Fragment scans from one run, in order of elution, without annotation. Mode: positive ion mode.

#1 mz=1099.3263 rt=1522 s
{"msms": {"495.4503": 939, "523.3693": 959, "524.4488": 305, "605.5769": 328, "865.6870": 473, "870.1371": 440, "915.9140": 870, "916.8198": 323, "957.6618": 393, "959.6714": 681, "1017.6813": 796, "1039.1608": 436, "1039.8065": 5766, "1040.8823": 9999, "1041.8303": 3210, "1064.8583": 464, "1066.9907": 445, "1068.8503": 303, "1074.9814": 1068, "1076.1263": 502, "1076.8972": 451, "1081.7848": 919}}

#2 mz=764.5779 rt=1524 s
{"msms": {"184.1312": 512, "268.3361": 318, "497.5787": 1364, "507.5284": 1209, "508.6617": 852, "535.6210": 1255, "536.6021": 390, "563.5986": 349, "579.6624": 393, "623.6486": 418, "647.0223": 314, "663.5006": 712, "682.9938": 474, "704.0374": 383, "704.8330": 512, "706.6631": 657, "721.6478": 719, "729.5640": 768, "745.6459": 3634, "746.6066": 9999, "747.6289": 335, "748.7430": 339}}

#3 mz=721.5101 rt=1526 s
{"msms": {"104.9260": 422, "131.9319": 437, "149.8821": 478, "161.1696": 423, "184.0744": 3842, "192.0307": 512, "220.0199": 464, "281.0284": 476, "316.0757": 445, "319.8091": 494, "323.9549": 437, "347.2950": 1217, "378.1874": 481, "397.2776": 9999, "439.0500": 486, "457.1421": 691, "636.6873": 499}}

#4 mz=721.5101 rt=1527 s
{"msms": {"183.9538": 428, "338.4015": 217, "397.2825": 9999, "437.2499": 243, "661.6903": 260, "663.6440": 294, "702.8482": 378, "703.7418": 583}}

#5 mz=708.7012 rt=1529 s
{"msms": {"358.4181": 2040, "440.7664": 746, "564.0651": 777, "564.7010": 636, "576.4717": 744, "585.6820": 656, "593.6345": 852, "606.5532": 1131, "632.1996": 2790, "632.8536": 4901, "648.6624": 1019, "650.7007": 6294, "651.6449": 787, "662.4384": 1487, "663.4481": 1558, "672.9323": 746, "675.6850": 9999, "676.6493": 8124, "689.9410": 1695, "690.6367": 4417, "691.4808": 2334, "700.6826": 648}}

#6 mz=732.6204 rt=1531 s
{"msms": {"102.9855": 1328, "111.1177": 259, "120.9961": 5512, "184.0744": 9999, "193.0179": 806, "672.6302": 3530, "674.6365": 1164}}

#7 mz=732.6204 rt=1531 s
{"msms": {"184.0105": 362, "373.1747": 221, "445.1706": 226, "463.2079": 755, "672.6578": 2301, "674.6504": 794, "713.2175": 262, "714.6566": 3564, "715.5660": 9999}}

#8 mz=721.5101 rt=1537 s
{"msms": {"184.0694": 1793, "338.2515": 448, "397.2112": 9999, "437.1614": 975, "453.7665": 551, "464.1650": 437, "576.2827": 324, "581.5128": 1340, "595.4438": 1166, "597.5162": 951, "603.3270": 631, "605.2857": 545, "631.6743": 449, "636.1501": 703, "638.9435": 627, "639.6255": 529, "653.2775": 858, "661.5044": 1090, "663.5267": 1018, "702.6246": 2013, "703.6378": 3045, "704.5624": 1105}}

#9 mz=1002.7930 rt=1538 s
{"msms": {"400.4088": 1503, "401.3140": 823, "402.3682": 651, "452.4656": 1215, "494.3353": 825, "504.6080": 1165, "656.7010": 857, "657.6788": 1054, "738.5662": 2584, "766.5319": 1940, "828.7377": 876, "869.7855": 1142, "870.5631": 685, "920.7411": 2326, "934.7136": 2113, "942.4614": 1573, "943.5922": 645, "967.6301": 756, "968.7620": 963, "983.7051": 8065, "984.7313": 9999, "985.7293": 2452}}

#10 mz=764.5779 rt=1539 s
{"msms": {"268.2928": 2043, "382.1886": 360, "493.3480": 487, "497.4700": 5268, "509.2210": 500, "510.3241": 369, "551.4690": 413, "553.4387": 316, "579.5455": 411, "622.0039": 336, "623.5721": 889, "663.4229": 740, "676.8199": 319, "682.6036": 529, "697.3710": 317, "704.3975": 604, "705.4839": 539, "729.4920": 417, "745.5748": 3120, "746.5512": 9999, "747.3824": 1009, "755.4650": 335}}

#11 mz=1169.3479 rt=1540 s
{"msms": {"449.5001": 1470, "601.6730": 1092, "605.6953": 6796, "697.5522": 1589, "716.5336": 2380, "824.7756": 1625, "868.6943": 6835, "877.5112": 6000, "912.1044": 823, "926.0449": 2464, "987.9351": 1070, "1016.2465": 2802, "1026.6981": 1776, "1038.1288": 817, "1053.0563": 3935, "1053.9041": 3918, "1085.5037": 3650, "1089.0255": 2411, "1112.8854": 5117, "1119.7367": 748, "1133.7952": 1852, "1152.2822": 9999}}

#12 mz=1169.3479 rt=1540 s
{"msms": {"499.4791": 2571, "543.6660": 2229, "888.9493": 3501, "934.8802": 2228, "1011.1618": 2223, "1019.9227": 4953, "1024.8335": 5494, "1036.1344": 2805, "1037.0146": 2480, "1050.9408": 8567, "1051.9701": 9999, "1081.3561": 3333, "1083.6670": 4254, "1084.3125": 2614, "1087.1565": 2935, "1109.1294": 4574, "1112.1814": 3656, "1133.0857": 2615, "1139.8519": 2772, "1151.1718": 5290, "1152.1423": 4755, "1153.3427": 2389}}

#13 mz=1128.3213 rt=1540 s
{"msms": {"149.0455": 6845, "167.0563": 3066, "221.0857": 6777, "222.0856": 1418, "225.0442": 8852, "226.0437": 1465, "239.0961": 7128, "240.0947": 1957, "281.0526": 3193, "285.0114": 4541, "299.0635": 9784, "300.0644": 4589, "341.0199": 3093, "342.0182": 1172, "345.9782": 1319, "355.0717": 9301, "356.0714": 4709, "359.0303": 9999, "360.0309": 5654, "400.9843": 1719, "415.0379": 2971, "429.0927": 2097}}

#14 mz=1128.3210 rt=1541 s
{"msms": {"149.0458": 3369, "167.0565": 1936, "221.0858": 4892, "225.0442": 4262, "239.0965": 5820, "281.0523": 2223, "285.0117": 2282, "295.1056": 961, "299.0635": 7758, "313.1172": 266, "341.0197": 2007, "344.9782": 321, "355.0719": 9999, "359.0304": 5981, "373.0833": 261, "400.9888": 635, "415.0392": 2658, "418.9992": 701, "429.0915": 4272, "475.0063": 591, "489.0577": 390, "503.1101": 355}}

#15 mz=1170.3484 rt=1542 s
{"msms": {"449.4388": 6088, "547.2924": 5727, "858.7572": 5707, "938.9067": 2275, "957.9722": 1915, "961.2145": 1161, "1028.1042": 2844, "1029.9337": 2459, "1076.3571": 1114, "1130.8101": 9999}}

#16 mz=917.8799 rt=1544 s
{"msms": {"268.3017": 535, "338.3074": 953, "367.3340": 9999, "605.6019": 4126, "618.5969": 229, "917.8813": 3195}}

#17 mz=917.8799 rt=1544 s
{"msms": {"580.6324": 213, "605.9022": 9999, "618.5914": 340, "899.8375": 2099}}

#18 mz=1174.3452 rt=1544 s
{"msms": {"268.3338": 2318, "313.0828": 2235, "401.8969": 1420, "475.4127": 2252, "485.6968": 1580, "571.4784": 9999, "582.4587": 2466, "793.7771": 1604, "921.8743": 5211, "966.9367": 1594, "992.6883": 1841, "1048.0272": 1859, "1091.7032": 3117, "1092.8618": 2060, "1096.1571": 2388, "1105.8690": 3538, "1114.1296": 2758, "1114.9470": 3506, "1116.1909": 2112, "1117.8928": 2648, "1119.9948": 2002, "1155.9901": 1662}}

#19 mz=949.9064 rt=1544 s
{"msms": {"132.0664": 231, "268.3015": 737, "338.3073": 1621, "339.3104": 223, "399.3603": 9999, "400.3636": 1687, "605.6016": 6557, "606.6047": 2186, "949.9058": 276}}

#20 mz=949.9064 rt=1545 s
{"msms": {"399.3341": 4189, "399.9373": 8090, "605.7240": 9999, "606.4521": 4292, "931.8403": 392}}

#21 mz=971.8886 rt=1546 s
{"msms": {"634.6275": 281, "840.8747": 540, "895.9074": 382, "939.9495": 9999, "940.9182": 5201, "953.9035": 507, "954.9680": 280}}

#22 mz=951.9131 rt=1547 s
{"msms": {"132.0663": 487, "268.3015": 881, "269.3051": 704, "338.3075": 1694, "339.3107": 1843, "340.3138": 549, "399.3605": 7934, "400.3638": 9999, "401.3666": 3794, "605.6014": 1976, "606.6049": 6796, "607.6082": 6987, "951.9158": 649}}

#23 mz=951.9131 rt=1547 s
{"msms": {"268.2704": 331, "269.2708": 290, "399.3440": 5825, "400.3365": 7446, "401.3192": 2756, "605.6211": 3386, "606.6084": 9999, "607.5507": 9521, "608.1550": 464, "933.7789": 425}}

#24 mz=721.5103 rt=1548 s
{"msms": {"183.9698": 3679, "340.3527": 1066, "364.2884": 893, "387.2896": 906, "397.3386": 7950, "465.2552": 1642, "469.2722": 1107, "485.5232": 979, "561.2370": 1234, "581.5886": 1147, "589.3191": 1004, "595.3504": 9999, "597.4362": 1174, "601.4116": 1398, "623.5684": 1383, "639.4216": 974, "648.6216": 886, "660.9711": 3134, "663.5111": 3352, "685.6646": 1080, "702.7392": 2786, "703.7091": 4778}}

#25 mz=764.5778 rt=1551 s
{"msms": {"184.0703": 637, "268.3254": 777, "378.3693": 454, "408.4463": 333, "497.5804": 4423, "512.2933": 330, "551.7068": 532, "623.5637": 1669, "624.7410": 340, "663.4593": 839, "682.5438": 646, "704.5607": 614, "705.5505": 592, "706.6474": 536, "721.7875": 333, "728.9065": 442, "729.6759": 566, "736.2271": 323, "745.5488": 2676, "746.5387": 9999, "747.6347": 1063, "748.6567": 1387}}

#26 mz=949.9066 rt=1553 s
{"msms": {"146.9826": 404, "268.3014": 723, "338.3073": 1699, "399.3603": 9999, "605.6015": 7099, "949.9106": 328}}

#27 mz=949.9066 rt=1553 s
{"msms": {"605.8650": 9999, "890.7039": 1006}}

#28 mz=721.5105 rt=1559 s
{"msms": {"184.0907": 2718, "364.3208": 870, "397.3069": 4009, "408.7723": 606, "437.2585": 744, "464.1068": 629, "497.3921": 997, "594.6832": 686, "595.3200": 9999, "597.5720": 1332, "605.4257": 798, "623.6157": 613, "639.4076": 1599, "652.9703": 1295, "661.4772": 1697, "662.7209": 648, "663.5201": 2296, "673.5143": 687, "685.7336": 1238, "686.4906": 601, "702.6326": 1123, "703.6180": 5210}}

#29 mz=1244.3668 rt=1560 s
{"msms": {"612.5811": 4450, "859.7689": 6703, "897.6790": 5859, "906.9771": 788, "919.4238": 2274, "922.7313": 964, "933.1919": 1739, "1048.0586": 1079, "1154.9402": 1776, "1159.8331": 8310, "1163.1982": 1194, "1184.6082": 3906, "1210.1287": 3125, "1227.0182": 9999, "1228.1056": 2846, "1229.1536": 3396}}

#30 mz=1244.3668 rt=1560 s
{"msms": {"697.4603": 2453, "908.5844": 1440, "922.5192": 587, "924.7422": 1323, "927.9230": 1887, "931.6919": 1330, "959.4565": 1084, "964.8931": 1336, "988.0273": 2489, "1069.7679": 3355, "1091.6498": 5789, "1093.4839": 2918, "1112.1832": 961, "1127.8622": 625, "1152.4001": 4397, "1186.0140": 8144, "1200.4695": 3259, "1226.2114": 5810, "1227.1327": 9999, "1227.8627": 1238}}

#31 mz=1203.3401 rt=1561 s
{"msms": {"149.0459": 6381, "167.0567": 2881, "221.0853": 6728, "225.0443": 8490, "226.0447": 1771, "239.0963": 6450, "240.0977": 1474, "281.0522": 2661, "285.0115": 4753, "299.0635": 9999, "300.0645": 2634, "301.0638": 1865, "341.0214": 1803, "344.9807": 1867, "355.0722": 6894, "356.0721": 2964, "357.0700": 2226, "359.0301": 7128, "360.0317": 3549, "361.0261": 2102, "415.0379": 3357, "419.0006": 1468}}

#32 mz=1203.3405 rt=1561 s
{"msms": {"149.0457": 7470, "167.0564": 4902, "221.0855": 7826, "222.0859": 1766, "225.0439": 9364, "226.0448": 1767, "239.0966": 6889, "240.0960": 1775, "281.0524": 3713, "282.0531": 1683, "285.0118": 4243, "299.0636": 9999, "300.0637": 3911, "341.0185": 2229, "344.9772": 1689, "355.0721": 7939, "356.0717": 3942, "359.0300": 8896, "360.0299": 3342, "415.0393": 2956, "418.9974": 1449, "429.0913": 1800}}

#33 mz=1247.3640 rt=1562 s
{"msms": {"621.3966": 4478, "835.9596": 1275, "851.5846": 2119, "935.5143": 3189, "1114.9655": 3542, "1129.5540": 4244, "1189.2152": 2352, "1207.9498": 2171, "1209.1024": 987, "1217.2958": 3060, "1230.0388": 9999}}

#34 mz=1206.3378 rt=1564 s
{"msms": {"134.1413": 2832, "149.0457": 8168, "167.0561": 5971, "221.0849": 6616, "223.0831": 3198, "225.0444": 8974, "226.0446": 3227, "227.0408": 3059, "239.0966": 7953, "240.0957": 3469, "241.0937": 2898, "281.0516": 3596, "285.0115": 4604, "299.0637": 9999, "300.0634": 5014, "301.0611": 4946, "355.0720": 5165, "356.0716": 3440, "357.0693": 4577, "359.0305": 8359, "360.0312": 3181, "361.0258": 6059}}

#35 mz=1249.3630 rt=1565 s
{"msms": {"282.2741": 1099, "560.3924": 2031, "580.5689": 2456, "622.4233": 1688, "723.8502": 2173, "824.7378": 913, "929.7988": 860, "992.8242": 1752, "1076.0774": 1442, "1093.6614": 2533, "1096.0957": 1187, "1108.7274": 3152, "1125.1498": 943, "1175.4487": 1516, "1189.3988": 1070, "1190.0323": 2321, "1191.4739": 1570, "1206.3699": 1940, "1230.3636": 2578, "1231.0084": 9999, "1231.8895": 3615, "1232.5331": 1902}}

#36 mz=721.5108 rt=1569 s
{"msms": {"184.0782": 880, "364.3533": 333, "366.3800": 238, "397.3096": 1161, "469.2568": 1155, "518.2628": 227, "548.5668": 214, "571.1565": 305, "581.7750": 565, "595.3684": 9999, "597.5083": 204, "623.6806": 276, "636.4820": 247, "639.6729": 532, "661.5658": 303, "663.6031": 209, "702.6956": 647, "703.7144": 1013}}

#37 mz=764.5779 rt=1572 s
{"msms": {"465.4199": 5312, "467.4263": 1012, "491.5718": 764, "493.4237": 9999, "495.5379": 430, "497.5647": 889, "507.5366": 345, "519.4414": 3110, "521.4279": 4170, "547.4834": 4445, "549.5204": 1488, "575.5230": 3137, "603.5547": 1142, "663.6755": 327, "705.6693": 257, "729.7105": 223, "745.6055": 1616, "746.6052": 4419, "747.6656": 2527, "748.6219": 242}}

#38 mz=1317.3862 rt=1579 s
{"msms": {"623.5193": 2823, "802.6208": 972, "897.4960": 1461, "938.7505": 4560, "972.8267": 2592, "977.2275": 1966, "1011.1340": 3434, "1039.5439": 1152, "1258.6451": 1548, "1266.9603": 4214, "1282.4257": 3795, "1298.9480": 9999, "1300.1044": 2322}}

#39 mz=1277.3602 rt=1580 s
{"msms": {"264.8958": 725, "266.8447": 983, "269.0620": 848, "280.9971": 4072, "282.1151": 1777, "283.1461": 952, "324.9820": 1289, "327.1458": 1698, "341.0422": 3918, "342.0319": 665, "355.0453": 9999, "356.0830": 4174, "357.2181": 1944, "429.1091": 8173, "430.1035": 3213, "431.0920": 2230, "503.2767": 2135, "504.1642": 1754, "505.1088": 2215, "652.6302": 850, "1243.8208": 962, "1245.1471": 723}}

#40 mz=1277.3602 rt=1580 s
{"msms": {"266.9060": 715, "268.0803": 484, "281.0931": 4873, "282.1488": 1709, "325.0559": 1471, "327.0646": 1045, "328.0717": 533, "341.0404": 4267, "342.0636": 1437, "355.0865": 9999, "356.0486": 3825, "370.1393": 626, "415.2491": 666, "429.0815": 8476, "430.0891": 3215, "503.1410": 4614, "504.1305": 2907, "577.3369": 562, "1021.4442": 695, "1242.0698": 848, "1242.7443": 639, "1243.8246": 745}}

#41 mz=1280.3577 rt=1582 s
{"msms": {"281.0860": 6140, "283.0457": 7913, "325.0104": 3108, "326.0546": 2071, "327.1624": 2093, "341.0065": 5869, "342.0611": 3008, "343.0925": 3435, "355.1526": 9999, "356.1342": 6770, "357.1491": 7713, "429.0644": 5371, "430.1113": 7831, "431.2272": 8426, "503.0908": 4304, "504.0951": 2772, "505.4161": 8037, "519.2905": 2021, "1027.9081": 3774, "1247.2119": 2146, "1261.8966": 2626, "1262.8452": 2229}}

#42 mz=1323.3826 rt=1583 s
{"msms": {"754.9954": 4522, "884.3585": 2913, "1060.0168": 5716, "1105.2605": 823, "1234.0286": 1957, "1263.1835": 1425, "1265.8495": 2414, "1272.2760": 3294, "1278.9773": 2045, "1279.8656": 2956, "1281.4003": 3425, "1288.0244": 2181, "1305.1217": 8072, "1306.0010": 9999}}

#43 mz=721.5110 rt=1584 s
{"msms": {"184.1236": 3039, "338.3981": 537, "363.3528": 619, "364.3719": 1013, "441.3718": 544, "465.4476": 964, "469.4391": 1511, "581.5936": 887, "595.3377": 9999, "623.5250": 628, "636.6294": 576, "638.9315": 2402, "639.6128": 1606, "647.4976": 701, "653.4469": 845, "661.4804": 1676, "663.0524": 1309, "663.7047": 634, "692.6200": 521, "702.4813": 705, "703.7204": 3036, "704.6443": 853}}

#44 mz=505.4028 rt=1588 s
{"msms": {"224.9102": 1197, "253.0215": 4231, "266.9726": 1001, "281.1490": 791, "361.3867": 918, "362.7274": 1507, "371.3729": 895, "401.3850": 848, "406.4561": 862, "423.2510": 2602, "424.4108": 919, "445.0408": 4887, "445.9308": 1582, "447.2206": 2712, "447.8559": 808, "459.4182": 779, "461.2241": 962, "463.4150": 1261, "469.4743": 1411, "486.3667": 837, "487.4465": 9999, "488.4083": 2832}}

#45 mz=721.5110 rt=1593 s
{"msms": {"184.1218": 6910, "363.6819": 1440, "365.4288": 1719, "366.4127": 2250, "392.3165": 1736, "397.3613": 2114, "437.3381": 3377, "581.5108": 3345, "595.3585": 4097, "597.6654": 2921, "601.5266": 1577, "633.7778": 1716, "636.4445": 4390, "639.2834": 2580, "649.7746": 1413, "653.4323": 2244, "661.4467": 5893, "663.4219": 6565, "675.4092": 2250, "702.7593": 9999, "703.6796": 9695, "704.6595": 1475}}

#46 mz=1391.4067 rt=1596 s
{"msms": {"851.1733": 3159, "988.9304": 399, "1136.9581": 2802, "1137.9143": 1944, "1155.7856": 1258, "1158.5331": 2627, "1277.2803": 3552, "1329.4177": 3519, "1331.2532": 2568, "1363.2421": 3865, "1363.9028": 3025, "1373.3179": 9999, "1374.2828": 3700}}

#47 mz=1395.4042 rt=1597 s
{"msms": {"1203.1030": 1577, "1332.9604": 5062, "1339.9491": 6759, "1388.7983": 9999}}

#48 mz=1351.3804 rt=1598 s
{"msms": {"326.8792": 5888, "355.0014": 9999, "429.0532": 6010, "431.1159": 9198, "747.7802": 3686, "1036.5673": 7192, "1055.0814": 2510, "1224.1333": 2127, "1232.6036": 3974, "1242.3760": 3808, "1298.0951": 1715, "1302.9885": 7328, "1308.0205": 4616, "1314.7012": 5995}}

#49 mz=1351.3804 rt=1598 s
{"msms": {"356.1749": 8030, "429.1839": 6087, "503.0192": 9554, "714.3463": 5177, "1081.1022": 880, "1261.3468": 1168, "1290.6403": 7932, "1291.4653": 9999, "1299.2413": 4897, "1301.7968": 5107, "1308.9742": 5770, "1333.0814": 6136}}

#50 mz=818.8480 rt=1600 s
{"msms": {"551.5381": 9999, "552.2093": 7094, "605.5563": 1926}}

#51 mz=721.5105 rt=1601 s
{"msms": {"184.0517": 4106, "324.4023": 1878, "342.3599": 1991, "356.4301": 1727, "364.3650": 3400, "366.4307": 2360, "397.3457": 4831, "424.1960": 1380, "437.3057": 1388, "463.4382": 1553, "569.6397": 1518, "580.7393": 1371, "581.6031": 2576, "595.2697": 1841, "597.5790": 2881, "639.3218": 3867, "661.7455": 6496, "663.5834": 6251, "680.6710": 1798, "685.8232": 1589, "702.8262": 8136, "703.8062": 9999}}

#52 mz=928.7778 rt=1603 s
{"msms": {"341.3568": 572, "476.3767": 615, "496.3347": 521, "504.4470": 1320, "589.4080": 508, "615.6491": 534, "643.5500": 586, "644.6249": 934, "645.9166": 1009, "646.6625": 580, "664.5804": 1382, "672.5016": 565, "796.6174": 471, "843.4324": 602, "853.7792": 445, "868.6714": 2049, "869.6326": 409, "882.9734": 413, "892.5644": 857, "893.7892": 812, "910.7343": 9999, "911.7699": 2269}}

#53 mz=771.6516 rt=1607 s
{"msms": {"467.3965": 641, "489.4107": 4143, "493.4156": 1146, "495.4736": 868, "515.4160": 6786, "516.4915": 247, "517.4384": 5869, "518.4324": 229, "521.4359": 1659, "523.5220": 223, "543.4379": 9999, "544.4084": 292, "545.4689": 1170, "549.4766": 1384, "571.4666": 8642, "572.4209": 268, "577.5293": 690, "599.4969": 3598, "771.6614": 8944}}

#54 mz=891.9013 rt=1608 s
{"msms": {"268.3018": 741, "338.3079": 1528, "341.3549": 9999, "605.6023": 7280, "891.9031": 332}}

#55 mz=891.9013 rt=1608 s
{"msms": {"268.3329": 676, "341.6600": 9999, "605.6834": 7338, "606.3425": 4170}}

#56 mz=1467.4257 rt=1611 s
{"msms": {"604.7549": 1340, "770.4000": 2486, "814.6201": 9999, "875.5259": 2979, "918.6646": 3121, "977.7091": 5902, "1048.6594": 5315, "1213.6147": 5386, "1400.8817": 6064, "1402.3142": 674, "1407.1227": 3054, "1445.2465": 3813}}

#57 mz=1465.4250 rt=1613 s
{"msms": {"526.8433": 5325, "578.6246": 5986, "855.8044": 2257, "858.1915": 2033, "899.3571": 2518, "1130.8854": 7453, "1279.1908": 6196, "1361.5365": 3866, "1383.4436": 5130, "1404.7529": 2275, "1407.6874": 3117, "1419.5809": 3617, "1446.9891": 1765, "1447.9341": 9999}}

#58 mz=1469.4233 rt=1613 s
{"msms": {"562.9800": 3734, "603.8085": 2905, "875.6232": 9999, "876.2924": 3092, "877.4664": 4062, "1401.5892": 629}}

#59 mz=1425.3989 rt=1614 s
{"msms": {"429.0308": 515, "503.2086": 1667, "575.6112": 2224, "576.8159": 762, "851.3717": 1681, "875.3722": 925, "1114.5874": 2092, "1324.3192": 828, "1391.4956": 622, "1398.7946": 3506, "1408.2062": 9999, "1409.2202": 4428}}

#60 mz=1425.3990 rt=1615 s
{"msms": {"428.9622": 1683, "429.9265": 637, "504.1628": 735, "550.6348": 1249, "679.9126": 1230, "711.5746": 719, "821.8247": 1504, "847.5397": 662, "850.5082": 1339, "907.5979": 1210, "1142.3568": 1487, "1164.8413": 1634, "1217.4022": 3360, "1282.8324": 1383, "1320.8572": 904, "1366.2418": 1775, "1367.2715": 1232, "1368.0715": 3068, "1375.2115": 1271, "1388.7299": 2851, "1407.2395": 9999, "1408.2346": 1287}}

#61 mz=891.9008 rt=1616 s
{"msms": {"268.3018": 607, "338.3079": 1278, "341.3548": 9999, "605.6022": 7406, "891.9024": 505}}

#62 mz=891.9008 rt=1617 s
{"msms": {"268.3147": 720, "605.6239": 9999, "606.2621": 6142}}

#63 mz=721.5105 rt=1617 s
{"msms": {"183.9804": 7365, "185.0927": 1389, "351.3188": 1278, "366.3671": 3689, "367.3437": 2247, "382.4283": 1823, "397.3871": 5040, "576.7383": 2998, "581.5426": 2729, "595.1262": 1233, "597.4946": 1352, "605.1511": 1865, "635.8577": 1264, "638.9238": 1650, "639.6231": 1809, "653.2952": 1235, "660.3409": 1914, "661.2731": 3085, "663.5363": 3341, "679.6912": 1649, "702.6298": 3218, "703.6761": 9999}}

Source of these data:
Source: Homo sapiens
Mass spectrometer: LTQ Orbitrap Velos
Run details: treatment: viral protein NSP1 plasmid; time: 48 h; material: cells; strain: HEK293T
Data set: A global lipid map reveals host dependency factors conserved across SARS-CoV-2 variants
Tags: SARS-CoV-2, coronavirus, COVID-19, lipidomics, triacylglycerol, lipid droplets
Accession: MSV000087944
